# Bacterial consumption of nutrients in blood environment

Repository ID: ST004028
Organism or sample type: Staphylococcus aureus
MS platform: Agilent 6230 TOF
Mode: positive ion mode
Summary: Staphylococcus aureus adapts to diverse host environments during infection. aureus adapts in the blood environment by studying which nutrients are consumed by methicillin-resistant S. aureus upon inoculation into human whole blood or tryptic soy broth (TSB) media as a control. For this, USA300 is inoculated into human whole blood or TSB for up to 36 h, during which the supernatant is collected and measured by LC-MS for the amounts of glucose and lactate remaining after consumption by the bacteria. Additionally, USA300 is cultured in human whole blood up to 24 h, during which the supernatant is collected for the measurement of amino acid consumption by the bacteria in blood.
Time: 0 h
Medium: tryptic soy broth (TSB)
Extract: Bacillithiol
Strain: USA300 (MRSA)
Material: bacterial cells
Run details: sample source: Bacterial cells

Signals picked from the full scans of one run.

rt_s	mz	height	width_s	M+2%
59	701.334	2.3e4	9	-
59	505.338	2.2e4	12	-
59	576.335	2.1e4	5	-
59	497.296	2.0e4	6	-
59	519.352	1.9e4	16	-
59	690.338	1.7e4	4	-
59	478.305	1.6e4	6	-
59	174.137	1.2e4	13	-
60	654.339	3.3e4	8	-
60	697.360	3.3e4	7	-
60	700.319	1.9e4	7	-
60	424.365	1.3e4	6	-
61	791.574	2.3e4	5	-
63	1151.754	3.7e4	4	-
63	393.298	3.6e4	5	-
63	826.645	3.4e4	4	-
63	679.448	2.4e4	16	-
63	441.324	2.1e4	8	-
63	470.330	1.7e4	6	-
63	503.330	1.7e4	8	-
63	561.374	1.6e4	7	-
63	881.362	1.6e4	13	-
64	361.235	3.5e4	12	-
64	928.596	3.0e4	6	-
64	413.310	2.7e4	5	-
64	205.091	2.7e4	7	-
64	609.485	2.6e4	10	-
64	329.302	2.3e4	9	-
64	323.269	2.3e4	9	-
64	343.228	2.3e4	9	-
64	353.332	1.8e4	6	-
64	286.269	1.8e4	6	-
64	528.398	1.5e4	8	-
65	273.235	3.7e4	7	-
65	253.289	3.3e4	7	-
65	219.180	3.2e4	11	-
65	264.134	3.1e4	8	-
65	257.223	2.9e4	8	-
65	296.274	2.9e4	8	-
65	223.206	2.7e4	5	-
